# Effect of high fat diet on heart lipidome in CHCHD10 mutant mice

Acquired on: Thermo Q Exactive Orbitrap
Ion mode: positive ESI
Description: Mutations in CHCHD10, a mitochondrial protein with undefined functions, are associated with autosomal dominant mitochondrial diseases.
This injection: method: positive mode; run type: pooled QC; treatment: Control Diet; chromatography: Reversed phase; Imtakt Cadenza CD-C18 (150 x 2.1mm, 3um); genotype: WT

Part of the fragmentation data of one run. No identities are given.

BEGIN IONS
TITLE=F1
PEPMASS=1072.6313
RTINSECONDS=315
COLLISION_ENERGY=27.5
86.0964 15
104.1068 25
120.9663 14
164.0078 43
184.0730 999
185.0766 225
186.0775 89
385.2754 28
407.2552 38
505.2314 93
545.3396 12
548.2713 35
END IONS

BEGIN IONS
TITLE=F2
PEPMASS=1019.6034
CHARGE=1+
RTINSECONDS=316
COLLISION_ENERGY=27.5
54.9244 25
86.0961 49
99.0114 11
104.1068 870
184.0730 999
476.3120 156
494.3235 653
END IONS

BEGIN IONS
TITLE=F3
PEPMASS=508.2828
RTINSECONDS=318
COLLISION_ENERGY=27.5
102.1272 842
109.1022 689
122.0782 758
184.0732 999
214.0287 696
337.2715 865
END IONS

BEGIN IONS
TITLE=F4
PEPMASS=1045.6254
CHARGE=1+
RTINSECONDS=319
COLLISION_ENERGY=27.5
104.1068 20
184.0731 999
185.0767 94
520.3399 33
521.3409 31
END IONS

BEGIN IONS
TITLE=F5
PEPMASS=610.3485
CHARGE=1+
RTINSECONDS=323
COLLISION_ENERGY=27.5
60.0812 11
86.0963 54
104.1068 13
124.9995 13
146.9814 26
184.0730 999
355.0692 10
483.2458 23
542.3184 13
END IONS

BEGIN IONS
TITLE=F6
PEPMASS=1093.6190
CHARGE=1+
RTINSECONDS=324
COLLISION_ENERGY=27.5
86.0960 46
93.9509 12
95.0146 12
104.1068 219
124.9997 17
146.9814 78
184.0732 999
185.0762 17
237.0061 14
483.2407 16
507.2473 20
533.2625 17
568.3359 72
1052.7631 17
END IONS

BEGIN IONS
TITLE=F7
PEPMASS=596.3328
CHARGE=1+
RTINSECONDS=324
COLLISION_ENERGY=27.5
86.0963 40
104.1069 18
124.9994 13
132.0764 11
184.0731 999
END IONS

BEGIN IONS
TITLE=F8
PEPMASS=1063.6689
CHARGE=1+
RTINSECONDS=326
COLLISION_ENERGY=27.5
86.0962 28
104.1068 128
184.0730 999
502.3265 10
520.3397 26
526.3292 15
544.3386 66
END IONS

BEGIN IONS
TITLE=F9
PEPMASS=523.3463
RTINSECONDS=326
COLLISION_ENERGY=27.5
86.0963 39
87.0998 20
120.9658 36
124.9994 14
164.0080 34
184.0730 999
185.0765 511
186.0773 579
187.0807 112
361.2733 21
383.2540 24
481.2321 34
505.3386 16
END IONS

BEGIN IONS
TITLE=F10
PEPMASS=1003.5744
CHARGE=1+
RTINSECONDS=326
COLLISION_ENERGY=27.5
67.0543 16
81.0699 44
91.0541 22
93.0700 23
95.0853 46
105.0698 24
107.0851 16
119.0859 45
129.0546 19
131.0852 18
133.1013 16
157.1008 20
171.1164 18
203.1791 93
269.2259 68
330.2797 20
361.2726 999
978.2881 14
END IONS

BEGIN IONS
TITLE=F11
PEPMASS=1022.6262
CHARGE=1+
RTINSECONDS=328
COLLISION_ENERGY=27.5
104.1068 13
184.0730 999
185.0766 102
520.3442 15
594.4173 11
END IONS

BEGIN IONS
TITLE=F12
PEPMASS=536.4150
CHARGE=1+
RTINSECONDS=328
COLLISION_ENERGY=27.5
67.0544 22
81.0698 35
89.0596 50
95.0852 47
97.1008 17
109.1011 34
123.1169 18
133.0858 47
167.0548 27
184.0732 84
239.1483 31
245.2251 52
299.0614 65
307.2623 999
415.0321 16
END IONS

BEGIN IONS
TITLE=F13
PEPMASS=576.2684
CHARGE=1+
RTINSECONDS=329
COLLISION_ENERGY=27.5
72.0808 29
81.0700 31
89.0596 37
93.0700 28
102.1274 42
105.0694 23
109.1013 29
120.9660 798
164.0080 807
176.9941 25
184.0724 45
222.9963 41
413.2674 313
435.1964 24
435.2495 999
479.1904 45
487.2189 255
533.2270 322
END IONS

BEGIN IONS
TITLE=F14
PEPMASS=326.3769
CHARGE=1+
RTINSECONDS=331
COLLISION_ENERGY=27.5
98.9840 130
174.9917 31
221.1166 6
253.1427 7
294.2132 29
326.3772 999
END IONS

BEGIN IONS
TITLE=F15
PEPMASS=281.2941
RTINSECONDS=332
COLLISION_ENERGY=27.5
281.2945 999
END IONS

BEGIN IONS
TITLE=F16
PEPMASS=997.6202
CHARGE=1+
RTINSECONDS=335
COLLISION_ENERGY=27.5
86.0964 22
89.0597 13
104.1068 754
184.0731 999
203.0790 14
258.1080 18
502.3264 136
520.3387 526
521.3428 18
678.1768 17
END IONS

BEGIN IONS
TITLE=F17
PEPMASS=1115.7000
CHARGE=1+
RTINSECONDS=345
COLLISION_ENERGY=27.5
57.9013 17
60.9358 14
86.0960 25
104.1066 36
146.9814 34
184.0730 999
185.0765 17
217.1504 19
241.8040 15
318.9426 20
546.3553 24
606.6429 18
669.3337 19
END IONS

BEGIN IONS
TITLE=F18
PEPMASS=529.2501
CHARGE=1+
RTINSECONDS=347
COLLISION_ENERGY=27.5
62.0603 22
81.0697 17
88.1117 24
89.0594 24
102.1276 116
104.1067 24
107.0851 19
133.0855 19
184.0735 16
198.9740 726
313.2724 36
314.2769 21
339.2889 24
340.2922 69
387.2883 18
388.2911 104
437.2031 999
529.2501 295
END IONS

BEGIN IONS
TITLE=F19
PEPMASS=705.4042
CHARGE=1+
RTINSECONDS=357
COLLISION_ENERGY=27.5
51.0271 36
86.0963 257
89.0594 21
104.1066 28
146.9815 812
164.9917 13
184.0576 21
184.0721 116
190.0296 12
313.2725 372
373.7389 12
393.0221 27
446.4572 12
459.1962 22
459.2470 999
459.3136 25
460.2483 17
518.3209 678
END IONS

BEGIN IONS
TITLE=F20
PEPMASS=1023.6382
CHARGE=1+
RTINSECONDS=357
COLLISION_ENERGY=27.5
104.1068 47
184.0730 999
478.3331 13
496.3401 77
END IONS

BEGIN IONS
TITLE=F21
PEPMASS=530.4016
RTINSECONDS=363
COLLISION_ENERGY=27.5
86.0962 28
104.1068 21
124.9994 13
184.0730 999
185.0765 227
389.2933 20
512.3922 10
END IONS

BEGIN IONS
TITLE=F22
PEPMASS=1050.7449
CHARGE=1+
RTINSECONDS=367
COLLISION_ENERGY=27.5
86.0963 27
104.1067 78
146.9810 19
184.0730 999
185.0764 27
522.3524 37
529.3990 13
END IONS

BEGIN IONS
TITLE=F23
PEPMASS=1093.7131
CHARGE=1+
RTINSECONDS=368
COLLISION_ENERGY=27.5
52.0476 11
66.9483 11
80.0281 17
86.0964 28
104.1069 234
106.0342 13
146.9816 21
172.1597 14
184.0731 999
185.0757 18
337.1281 16
441.7184 15
485.2617 56
776.7095 18
END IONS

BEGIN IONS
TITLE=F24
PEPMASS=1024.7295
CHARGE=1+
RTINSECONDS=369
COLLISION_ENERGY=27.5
86.0965 45
104.1068 437
184.0730 999
185.0763 12
459.2514 11
478.3280 45
496.3389 146
497.3427 35
511.3903 11
529.4004 41
END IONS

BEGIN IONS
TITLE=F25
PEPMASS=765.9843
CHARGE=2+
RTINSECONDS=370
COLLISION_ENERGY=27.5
51.0273 29
57.5909 20
86.0963 100
91.8076 11
104.1069 999
105.1104 30
146.9814 43
184.0729 52
313.2751 27
459.2473 703
460.2519 102
518.3209 486
519.3251 73
END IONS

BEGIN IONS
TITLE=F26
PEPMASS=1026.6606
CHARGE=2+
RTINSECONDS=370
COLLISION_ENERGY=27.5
86.0965 83
91.8074 23
91.8129 24
104.1069 999
105.1103 42
146.9817 143
184.0732 300
185.0766 24
459.2475 481
460.2514 73
485.2647 152
496.3376 43
497.3424 54
518.2505 24
518.3216 418
519.3226 124
544.3367 179
545.3393 21
END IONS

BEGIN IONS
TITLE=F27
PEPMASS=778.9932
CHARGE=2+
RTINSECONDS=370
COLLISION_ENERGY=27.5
51.0270 19
86.0963 124
91.8084 71
104.1068 999
146.9815 268
184.0730 144
329.7308 18
339.2893 29
459.2469 603
460.2507 100
485.2632 275
486.2688 20
518.3209 465
519.3227 75
544.3362 227
545.3367 32
896.3091 21
1341.5111 20
END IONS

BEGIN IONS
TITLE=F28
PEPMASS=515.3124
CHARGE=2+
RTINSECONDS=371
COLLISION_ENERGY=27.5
86.0963 69
104.1068 999
105.1101 28
184.0731 15
240.0999 17
313.2726 48
478.2615 22
478.3272 115
479.3321 21
485.7743 92
486.2768 28
515.3119 76
534.2842 24
555.1809 14
END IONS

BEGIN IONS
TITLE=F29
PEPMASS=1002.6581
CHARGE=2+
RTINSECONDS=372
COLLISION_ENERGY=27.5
86.0965 73
104.1069 999
105.1101 12
184.0730 263
198.0884 20
202.2019 10
459.2466 167
478.3279 67
481.9247 12
496.3388 260
497.3441 19
510.3586 12
518.3207 161
519.3222 17
END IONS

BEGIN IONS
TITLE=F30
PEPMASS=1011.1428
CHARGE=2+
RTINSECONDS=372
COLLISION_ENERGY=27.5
86.0964 44
91.8087 31
104.1068 999
105.1102 35
184.0729 28
478.3260 24
510.3579 22
515.3133 65
515.8132 37
END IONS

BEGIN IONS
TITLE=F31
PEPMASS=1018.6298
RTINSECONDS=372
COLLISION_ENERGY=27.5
86.0962 37
104.1068 285
105.1101 21
184.0730 999
185.0765 83
478.3285 28
479.3322 17
496.3387 96
497.3420 61
522.3543 26
523.3574 18
END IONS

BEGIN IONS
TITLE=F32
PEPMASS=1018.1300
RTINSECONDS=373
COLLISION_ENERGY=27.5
86.0962 32
104.1068 262
184.0730 999
185.0766 34
478.3288 37
496.3384 125
497.3415 25
504.3411 11
522.3549 34
END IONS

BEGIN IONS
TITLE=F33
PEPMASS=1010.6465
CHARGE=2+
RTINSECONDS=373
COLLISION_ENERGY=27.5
60.0809 11
86.0961 55
91.8118 15
104.1068 999
184.0725 37
478.3235 14
485.7760 11
496.3367 15
515.3118 88
515.8114 12
762.9692 13
END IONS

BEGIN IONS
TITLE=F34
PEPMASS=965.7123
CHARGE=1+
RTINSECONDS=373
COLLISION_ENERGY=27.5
60.0811 49
85.0283 167
104.1068 37
145.0492 45
184.0736 15
444.3660 27
470.3132 13
470.3830 999
471.3865 37
END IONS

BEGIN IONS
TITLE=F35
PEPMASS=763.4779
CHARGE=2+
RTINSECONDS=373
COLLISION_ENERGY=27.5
86.0962 51
104.1068 999
105.1103 34
184.0735 55
478.3269 49
485.7757 34
515.3112 63
515.8130 39
END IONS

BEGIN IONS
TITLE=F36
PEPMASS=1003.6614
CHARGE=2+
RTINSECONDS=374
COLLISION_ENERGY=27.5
86.0963 82
91.8111 55
104.1068 999
105.1101 21
184.0730 257
459.2462 140
460.2516 25
478.3301 48
496.3398 206
497.3408 82
498.3412 13
510.3531 17
518.3174 111
519.3250 71
789.4874 13
1108.2644 16
1119.4324 16
1223.6674 14
END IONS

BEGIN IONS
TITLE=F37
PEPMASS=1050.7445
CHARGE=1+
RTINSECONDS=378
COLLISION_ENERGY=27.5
58.0391 11
60.0810 15
86.0962 49
104.1068 930
184.0730 999
258.1085 22
346.3322 11
504.3432 80
511.3883 79
522.3544 284
523.3568 10
529.3981 294
END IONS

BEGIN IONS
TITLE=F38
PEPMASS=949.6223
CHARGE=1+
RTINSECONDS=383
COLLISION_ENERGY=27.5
86.0963 27
104.1068 997
105.1101 11
122.9741 10
184.0730 999
258.1074 13
313.2732 16
478.3282 178
496.2646 19
496.3385 720
497.3422 14
846.4662 12
END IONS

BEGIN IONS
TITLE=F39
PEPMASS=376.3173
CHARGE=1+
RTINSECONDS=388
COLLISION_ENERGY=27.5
97.0646 9
111.9492 8
171.1379 15
274.7307 9
376.3175 999
END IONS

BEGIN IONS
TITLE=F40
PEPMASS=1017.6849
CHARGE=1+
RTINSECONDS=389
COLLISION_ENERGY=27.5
60.0812 11
86.0961 29
104.1067 797
160.1588 15
184.0729 999
470.2625 18
478.3289 55
496.3384 246
498.7843 17
504.3427 25
522.3536 258
531.3146 25
END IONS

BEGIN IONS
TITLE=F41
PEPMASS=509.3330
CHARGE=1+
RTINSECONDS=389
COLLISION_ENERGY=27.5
104.1067 12
120.9660 84
145.9974 30
164.0079 31
176.9920 17
184.0731 38
195.0026 48
346.3323 160
368.3142 13
386.3243 23
448.2803 172
466.2911 999
END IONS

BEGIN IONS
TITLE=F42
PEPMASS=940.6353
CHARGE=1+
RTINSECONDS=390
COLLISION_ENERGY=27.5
62.0602 399
104.1068 43
155.0103 107
172.1017 29
184.0734 58
198.0534 32
216.0630 45
282.2785 49
283.9757 33
312.3199 30
313.2728 999
315.3380 47
346.3325 897
393.2382 54
436.2780 38
469.3424 51
487.3526 114
503.7306 31
END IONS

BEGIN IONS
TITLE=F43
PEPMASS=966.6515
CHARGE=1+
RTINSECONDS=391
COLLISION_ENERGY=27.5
62.0602 347
104.1067 22
155.0101 80
184.0730 23
198.0518 21
216.0626 90
265.2515 49
308.2952 57
315.3400 58
339.2468 31
339.2885 999
340.2920 25
346.3324 960
419.2545 53
462.2970 65
469.3413 69
480.3079 30
487.3517 81
END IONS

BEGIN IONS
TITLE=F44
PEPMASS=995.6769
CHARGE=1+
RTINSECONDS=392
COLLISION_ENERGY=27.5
104.1069 14
108.9161 11
120.9656 18
145.9977 18
164.0081 13
184.0729 48
195.0013 16
237.7445 13
329.9725 13
346.3351 43
448.2807 195
466.2912 999
467.2943 50
509.3331 565
524.5040 12
604.0177 13
610.2866 13
765.1612 14
END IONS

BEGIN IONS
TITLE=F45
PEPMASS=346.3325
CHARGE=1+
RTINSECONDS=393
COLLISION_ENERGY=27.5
57.0336 21
60.0446 25
65.0384 15
69.0698 39
72.0486 18
81.0697 41
83.0854 30
91.8990 17
93.0699 24
95.0853 30
97.1011 19
121.1011 40
133.1020 23
133.1668 16
135.1168 32
270.2774 19
333.8471 20
346.3320 999
END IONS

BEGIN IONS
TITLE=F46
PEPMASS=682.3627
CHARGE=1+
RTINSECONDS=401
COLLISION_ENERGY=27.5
57.0701 20
58.0393 11
89.0594 12
147.1173 12
184.0740 18
290.0934 11
337.0225 53
393.0842 60
464.6676 14
469.1126 43
525.1788 306
581.2416 999
582.2424 27
637.3047 387
670.5132 14
END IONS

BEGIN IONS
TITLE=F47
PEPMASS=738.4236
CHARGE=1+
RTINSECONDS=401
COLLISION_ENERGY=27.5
60.0810 31
102.1276 999
END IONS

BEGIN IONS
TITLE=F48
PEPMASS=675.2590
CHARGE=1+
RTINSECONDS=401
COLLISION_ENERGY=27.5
50.9117 69
58.9405 74
74.0962 94
115.1463 75
184.0728 999
203.1077 82
254.7695 88
267.1208 107
272.0179 88
275.2401 86
290.9210 85
323.1822 87
352.2382 78
452.9775 82
464.3058 110
675.2629 621
END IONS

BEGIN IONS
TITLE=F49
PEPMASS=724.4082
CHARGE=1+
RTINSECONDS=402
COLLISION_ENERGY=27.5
88.0755 28
88.1120 999
184.0728 19
END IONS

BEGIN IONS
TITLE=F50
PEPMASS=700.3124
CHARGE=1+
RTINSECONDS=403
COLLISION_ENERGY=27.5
184.0728 18
583.2504 18
584.2497 23
659.2857 999
660.2904 30
700.3129 30
END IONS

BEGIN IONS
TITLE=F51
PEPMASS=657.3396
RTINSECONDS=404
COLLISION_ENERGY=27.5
57.0702 28
64.9132 15
64.9161 29
106.0751 17
108.8937 14
147.1179 16
182.2260 18
184.0724 35
390.9933 32
395.0916 22
526.1815 69
527.1848 159
528.1888 272
582.2443 92
583.2471 530
584.2504 999
639.3069 87
640.3122 454
END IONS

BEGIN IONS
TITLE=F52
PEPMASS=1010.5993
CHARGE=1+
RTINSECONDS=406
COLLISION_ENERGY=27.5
104.1066 17
374.3021 999
375.3069 14
END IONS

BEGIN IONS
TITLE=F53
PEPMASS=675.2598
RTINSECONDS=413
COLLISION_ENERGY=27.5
86.9093 59
104.1069 105
184.0730 999
192.1039 65
294.2647 79
313.3568 66
453.1086 79
455.8529 74
651.1917 71
END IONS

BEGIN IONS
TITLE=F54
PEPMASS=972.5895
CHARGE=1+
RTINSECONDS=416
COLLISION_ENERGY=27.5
70.9103 39
176.9919 163
195.0024 408
199.0137 39
212.1459 43
322.9670 40
341.3043 82
399.2297 55
417.2365 558
460.2794 224
517.2869 67
535.3005 999
657.1478 62
848.8342 51
END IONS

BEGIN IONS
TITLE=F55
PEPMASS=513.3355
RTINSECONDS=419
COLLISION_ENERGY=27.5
57.0701 46
71.0856 49
81.0698 37
83.0854 24
85.1010 39
95.0854 51
97.1011 29
98.9839 21
109.1010 40
149.0737 23
155.0101 118
173.0211 35
235.2051 51
306.2417 136
341.3041 999
383.2713 38
477.2986 26
495.3237 54
END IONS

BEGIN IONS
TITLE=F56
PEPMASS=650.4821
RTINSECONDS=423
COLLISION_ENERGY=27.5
81.0697 21
86.0961 25
89.0596 88
95.0854 33
123.1165 20
133.0857 46
177.1114 11
184.0730 999
261.1266 40
262.1295 12
307.2623 452
552.3884 79
END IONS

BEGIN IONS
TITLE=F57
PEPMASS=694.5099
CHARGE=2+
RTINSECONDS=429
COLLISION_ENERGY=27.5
59.0494 92
81.0697 43
87.0441 319
89.0597 296
99.0439 66
117.0908 68
133.0857 175
177.1121 75
184.0733 450
208.7315 50
245.2259 56
307.2626 999
473.3836 45
508.2762 61
681.9686 44
793.4239 43
923.8408 42
935.4861 47
END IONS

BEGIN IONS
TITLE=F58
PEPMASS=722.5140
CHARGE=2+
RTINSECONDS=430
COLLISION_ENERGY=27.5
51.3098 29
51.8761 35
59.0495 257
67.0595 29
72.7044 35
75.8179 36
81.8912 31
87.0439 999
92.2878 35
101.1886 36
117.0908 80
184.0731 131
291.8889 42
372.2108 41
544.6224 36
550.1958 38
871.0868 41
END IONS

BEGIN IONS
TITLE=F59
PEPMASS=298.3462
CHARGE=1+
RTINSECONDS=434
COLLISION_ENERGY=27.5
57.0702 5
298.3460 999
END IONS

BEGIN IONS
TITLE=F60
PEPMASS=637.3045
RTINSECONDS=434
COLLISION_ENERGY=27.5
57.0703 46
59.0896 41
184.0728 999
284.3305 381
285.3333 206
300.2292 43
337.0225 233
393.0837 212
469.1107 60
505.2173 47
525.1806 598
581.2425 777
END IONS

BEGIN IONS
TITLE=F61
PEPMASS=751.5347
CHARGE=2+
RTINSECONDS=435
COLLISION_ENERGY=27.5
57.0337 32
58.3036 33
59.0494 362
60.9161 28
67.7595 36
68.2697 34
87.0440 999
92.8885 30
117.0905 188
161.5686 33
175.1322 47
184.0725 79
203.1265 39
540.4918 39
849.7648 42
1166.5227 46
1182.8165 40
1298.2026 50
END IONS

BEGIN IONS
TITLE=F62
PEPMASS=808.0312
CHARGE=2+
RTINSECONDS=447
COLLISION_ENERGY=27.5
54.1418 29
60.7055 18
86.0963 108
104.1068 999
105.1100 48
146.9815 54
184.0730 106
341.3042 21
487.2784 590
488.2816 156
489.2873 30
546.3520 391
547.3547 113
END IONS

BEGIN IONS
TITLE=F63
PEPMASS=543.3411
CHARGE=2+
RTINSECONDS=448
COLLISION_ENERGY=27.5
86.0964 74
104.1068 999
105.1102 33
240.0998 29
341.3031 54
343.6574 10
373.1968 25
477.2281 25
506.2916 17
506.3591 113
507.3636 24
513.8065 98
514.3088 47
543.3422 94
562.3188 29
END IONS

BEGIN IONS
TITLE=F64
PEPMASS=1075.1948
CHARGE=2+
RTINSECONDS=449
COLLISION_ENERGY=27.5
86.0962 100
91.8096 60
103.3369 19
104.1068 999
105.1103 75
143.7383 18
184.0731 358
185.0770 21
193.8370 17
307.6921 20
328.0513 18
430.1296 20
506.3617 115
524.3720 264
525.3721 92
796.5032 20
1679.7584 22
1999.0157 20
END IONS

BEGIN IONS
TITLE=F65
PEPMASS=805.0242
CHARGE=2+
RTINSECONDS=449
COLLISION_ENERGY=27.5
86.0962 53
91.8087 31
104.1068 999
105.1103 14
184.0732 124
341.3032 12
506.3615 38
513.8074 35
514.3077 11
524.3655 11
543.3445 75
543.8448 39
562.3176 11
END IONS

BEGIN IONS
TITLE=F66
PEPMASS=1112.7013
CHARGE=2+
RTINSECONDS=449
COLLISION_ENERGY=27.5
76.8619 25
80.8140 25
86.0963 119
91.8127 85
104.1068 999
105.1104 32
128.0525 27
129.8911 25
184.0725 39
209.2962 26
473.4034 26
487.2791 335
488.2834 101
524.3682 32
546.3506 339
547.3554 57
786.3696 29
1879.9644 38
END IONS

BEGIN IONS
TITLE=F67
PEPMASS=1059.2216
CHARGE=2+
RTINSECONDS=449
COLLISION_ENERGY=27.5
86.0965 63
104.1068 999
105.1105 34
184.0729 240
198.0875 16
487.2790 123
488.2842 10
506.3613 55
524.3713 225
525.3745 67
538.3902 12
546.3518 140
547.3542 41
1703.9596 11
END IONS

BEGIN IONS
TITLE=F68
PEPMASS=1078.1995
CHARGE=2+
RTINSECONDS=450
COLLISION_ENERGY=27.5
86.0960 64
91.8106 75
104.1068 999
105.1102 37
141.7926 22
184.0729 148
264.0901 20
280.4597 20
462.9521 24
487.2786 153
503.2565 138
504.2601 22
506.3597 21
524.3672 62
546.3519 223
547.3579 28
562.3266 153
1156.9045 20
END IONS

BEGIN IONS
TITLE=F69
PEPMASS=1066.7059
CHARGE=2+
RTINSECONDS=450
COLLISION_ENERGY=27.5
86.0965 51
91.8075 22
91.8131 21
104.1068 999
105.1102 31
114.3453 10
184.0730 12
198.0887 19
252.9093 10
506.3544 17
524.3697 12
538.3861 34
543.3461 39
543.8461 19
608.5333 10
937.5742 12
1189.4823 11
END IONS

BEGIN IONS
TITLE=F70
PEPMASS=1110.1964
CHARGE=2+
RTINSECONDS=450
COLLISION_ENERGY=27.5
61.2158 29
70.9181 23
86.0964 115
91.5156 28
91.8084 144
102.0245 27
104.1068 999
105.1102 42
146.9817 36
150.9919 30
342.1384 28
349.5104 27
487.2785 266
488.2837 51
546.3522 126
547.3553 49
1083.5660 33
1581.6399 36
END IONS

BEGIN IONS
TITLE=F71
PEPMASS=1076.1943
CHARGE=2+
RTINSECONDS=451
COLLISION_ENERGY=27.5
86.0964 79
88.8291 19
91.8097 92
104.1068 999
105.1100 38
160.5608 18
173.1028 19
184.0730 431
208.8540 20
309.1960 17
349.1804 19
468.0824 21
506.3579 38
524.3702 237
525.3727 40
526.3816 23
580.2880 23
662.4458 25
END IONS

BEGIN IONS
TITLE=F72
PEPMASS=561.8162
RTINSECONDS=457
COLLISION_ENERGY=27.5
86.0963 176
104.1068 999
162.9555 14
503.2515 137
END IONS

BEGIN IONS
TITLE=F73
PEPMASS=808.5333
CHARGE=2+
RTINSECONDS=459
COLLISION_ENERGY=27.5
86.0964 56
87.0440 42
91.8114 47
103.8102 41
104.1068 999
157.6907 39
184.0730 538
321.8084 46
452.5108 43
457.1564 44
487.2802 413
488.2841 84
514.2166 51
546.3491 288
547.3567 64
599.5449 56
1527.4972 55
1529.7069 51
END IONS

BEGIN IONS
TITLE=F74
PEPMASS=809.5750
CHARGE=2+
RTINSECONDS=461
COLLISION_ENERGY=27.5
59.0494 338
65.1569 26
73.0398 34
82.4905 28
87.0440 999
91.8104 75
93.6283 34
104.1066 173
117.0907 149
125.3592 33
132.7901 30
151.8186 29
175.1330 37
184.0735 298
203.1279 32
322.1876 37
865.3619 39
1529.4192 46
END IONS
